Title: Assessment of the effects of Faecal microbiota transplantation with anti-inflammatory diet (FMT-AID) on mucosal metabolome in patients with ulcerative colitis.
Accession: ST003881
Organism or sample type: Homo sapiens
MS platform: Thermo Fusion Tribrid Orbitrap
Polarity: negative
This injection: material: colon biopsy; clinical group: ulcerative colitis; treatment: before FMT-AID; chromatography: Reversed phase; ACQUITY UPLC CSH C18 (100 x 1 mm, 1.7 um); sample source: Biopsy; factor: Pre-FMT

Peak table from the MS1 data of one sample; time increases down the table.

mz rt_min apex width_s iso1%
351.0719 1.95 5.6e4 9 -
210.9581 1.95 5.6e4 7 -
350.8858 1.95 5.5e4 7 -
290.9448 1.95 5.5e4 12 -
269.9258 1.95 4.2e4 7 -
189.0000 1.95 4.1e4 7 -
267.0256 1.95 3.5e4 21 -
298.9578 1.95 3.5e4 9 -
257.9937 1.95 3.3e4 12 -
313.9600 1.95 2.5e4 7 -
137.8917 1.95 2.4e4 9 -
286.9282 1.95 2.2e4 7 -
219.0138 1.98 2.2e5 14 -
236.0041 1.98 1.9e5 12 -
227.9608 1.98 1.6e5 20 -
151.0298 1.98 1.4e5 11 -
108.0203 1.98 1.1e5 12 -
238.0257 1.98 8.5e4 11 -
303.0601 1.98 8.1e4 9 -
367.9278 1.98 7.9e4 7 -
181.9473 1.98 7.8e4 46 -
270.9759 1.98 6.7e4 12 -
370.9954 1.98 6.6e4 14 -
360.1533 1.98 5.7e4 18 -
151.0308 1.98 5.7e4 11 -
408.0268 1.98 4.4e4 7 -
247.0938 1.98 4.2e4 18 -
369.9251 1.98 4.1e4 7 -
296.9569 1.98 3.7e4 11 -
280.9844 1.98 3.4e4 9 -
251.9519 1.98 2.8e4 7 -
103.0036 1.98 2.6e4 102 -
134.8662 1.98 2.4e4 21 -
167.0210 1.98 2.1e4 11 -
392.9775 1.98 1.8e4 7 -
114.9341 2.01 2.1e5 158 -
151.0291 2.01 9.5e4 12 -
116.0353 2.01 9.4e4 444 -
425.0062 2.01 6.0e4 11 -
306.0459 2.01 4.8e4 13 -
269.0535 2.01 3.8e4 7 -
279.0470 2.01 3.6e4 13 -
279.0292 2.01 3.6e4 11 -
331.0919 2.01 3.5e4 7 -
204.0338 2.01 3.5e4 13 -
325.9975 2.01 3.3e4 14 -
506.0639 2.01 3.3e4 11 -
590.1269 2.01 2.4e4 7 -
404.1321 2.01 2.2e4 7 -
163.0401 2.01 1.8e4 9 -
443.1083 2.04 1.6e5 11 15
322.9892 2.04 1.0e5 11 -
201.9971 2.04 8.8e4 13 -
300.0262 2.04 8.8e4 14 -
324.9881 2.04 8.7e4 13 -
216.9447 2.04 8.3e4 11 -
99.0088 2.04 7.9e4 14 -
268.0445 2.04 6.5e4 7 -
291.0353 2.04 5.9e4 7 -
196.0617 2.04 5.7e4 14 -
301.0217 2.04 4.5e4 16 -
280.0367 2.04 4.4e4 14 -
174.9780 2.04 4.3e4 9 -
199.9419 2.04 4.2e4 14 -
147.0664 2.04 4.0e4 13 -
118.9327 2.04 3.3e4 152 -
513.0254 2.04 2.8e4 11 -
394.0878 2.04 2.8e4 7 -
299.1357 2.04 2.7e4 13 -
435.0882 2.04 2.6e4 42 -
264.0288 2.04 2.5e4 13 -
145.0142 2.04 2.1e4 108 -
69.7596 2.04 1.4e4 9 -
143.0713 2.04 1.4e4 13 -
325.0442 2.07 1.5e5 18 13
185.0069 2.07 1.0e5 9 -
307.0564 2.07 1.0e5 20 -
523.0543 2.07 9.1e4 13 -
243.0566 2.07 8.9e4 12 -
384.0823 2.07 4.8e4 14 -
414.0014 2.07 4.7e4 11 -
275.0528 2.07 4.6e4 14 -
243.0533 2.07 4.5e4 14 -
279.0305 2.07 4.4e4 14 -
316.0421 2.07 4.4e4 16 -
236.9786 2.07 4.1e4 11 -
130.9441 2.07 4.0e4 28 -
594.1805 2.07 4.0e4 14 -
261.9424 2.07 3.9e4 13 -
310.0254 2.07 3.6e4 13 -
333.0582 2.07 3.2e4 16 -
133.9917 2.07 2.9e4 30 -
243.0742 2.07 2.7e4 11 -
456.0850 2.07 2.7e4 11 -
349.0900 2.07 2.5e4 11 -
265.0450 2.07 2.4e4 11 -
256.9377 2.07 2.4e4 9 -
503.0934 2.07 2.3e4 11 -
375.0151 2.07 2.2e4 16 -
386.9955 2.07 2.0e4 14 -
200.9720 2.07 2.0e4 7 -
289.0841 2.07 2.0e4 11 -
303.0186 2.07 1.9e4 13 -
306.0412 2.07 1.8e4 18 -
100.0040 2.07 1.7e4 138 -
413.0874 2.07 1.6e4 7 -
319.0789 2.10 2.5e5 14 9
200.0566 2.10 1.2e5 16 -
244.0600 2.10 9.4e4 16 -
306.0482 2.10 8.5e4 20 -
290.0663 2.10 7.4e4 14 -
192.0232 2.10 7.0e4 46 -
446.1191 2.10 4.4e4 11 -
140.0353 2.10 4.1e4 20 -
347.0739 2.10 4.0e4 18 -
495.1189 2.10 3.8e4 13 -
359.0045 2.10 3.5e4 16 -
72.2668 2.10 2.7e4 14 -
317.0630 2.10 2.6e4 14 -
206.9889 2.10 2.5e4 11 -
236.9690 2.10 2.5e4 13 -
383.9912 2.10 2.2e4 11 -
487.1330 2.10 2.2e4 9 -
193.0354 2.10 1.5e4 115 -
342.9881 2.13 1.3e5 16 -
243.0686 2.13 1.1e5 11 -
243.0700 2.13 1.1e5 14 -
110.0248 2.13 9.9e4 16 -
567.0996 2.13 9.2e4 16 -
269.0592 2.13 8.9e4 16 -
331.0791 2.13 8.7e4 16 -
289.0759 2.13 8.1e4 13 -
289.0779 2.13 7.2e4 16 -
540.0446 2.13 6.6e4 13 -
152.0352 2.13 5.5e4 16 -
82.9540 2.13 5.2e4 32 -
361.9992 2.13 5.1e4 18 35
281.0436 2.13 4.3e4 11 -
259.0578 2.13 3.8e4 14 -
443.0719 2.13 3.5e4 14 -
335.0739 2.13 2.6e4 11 -
76.5144 2.13 2.4e4 18 -
370.9755 2.13 1.9e4 16 -
72.2675 2.13 1.5e4 11 -
76.5151 2.13 1.5e4 14 -
245.9471 2.13 1.4e4 11 -
142.9289 2.13 1.4e4 12 -
75.0086 2.16 1.8e5 121 -
327.0244 2.16 1.8e5 18 10
357.0561 2.16 1.5e5 16 12
379.0380 2.16 1.1e5 12 -
188.0565 2.16 8.6e4 26 -
377.9568 2.16 7.7e4 18 -
122.0247 2.16 4.3e4 373 -
404.9759 2.16 4.2e4 18 -
344.9880 2.16 3.9e4 16 -
437.9680 2.16 3.3e4 14 -
328.0406 2.16 3.2e4 16 -
145.9236 2.16 3.1e4 142 -
289.0563 2.16 3.0e4 18 -
363.0218 2.16 2.8e4 12 -
409.0275 2.16 2.7e4 16 -
369.0090 2.16 2.3e4 9 -
379.9537 2.16 2.2e4 14 -
347.0272 2.16 2.2e4 14 -
385.9904 2.16 2.1e4 11 -
393.9421 2.16 2.0e4 11 -
166.0179 2.16 1.9e4 45 -
405.9018 2.19 5.3e4 9 -
455.9734 2.19 4.0e4 14 -
591.1112 2.19 2.3e4 9 -
268.0634 2.19 1.9e4 12 -
325.9852 2.19 1.9e4 7 -
394.9470 2.19 1.7e4 14 -
396.0281 2.19 1.6e4 7 -
191.9463 2.22 6.5e4 33 -
332.0552 2.22 3.2e4 18 -
306.0720 2.22 2.9e4 18 -
350.0652 2.22 2.7e4 30 -
259.0076 2.22 1.5e4 30 -
490.0654 2.22 1.4e4 9 -
473.0749 2.25 1.4e5 18 13
541.0625 2.25 2.0e4 11 -
275.9982 2.25 1.3e4 18 -
129.9758 2.28 1.5e5 33 -
115.0400 2.28 5.1e4 442 -
318.0771 2.28 3.8e4 12 -
159.0106 2.28 3.2e4 100 -
292.0005 2.28 2.9e4 17 -
112.0152 2.28 2.0e4 131 -
228.0645 2.28 1.8e4 105 -
396.0765 2.28 1.6e4 9 -
175.9687 2.28 1.6e4 17 -
289.0340 2.28 1.2e4 16 -
406.1053 2.30 2.4e5 14 15
360.0998 2.30 1.3e5 14 -
363.1080 2.30 1.2e5 14 13
375.0266 2.30 9.4e4 16 -
374.1213 2.30 8.2e4 10 -
412.0618 2.30 7.9e4 14 -
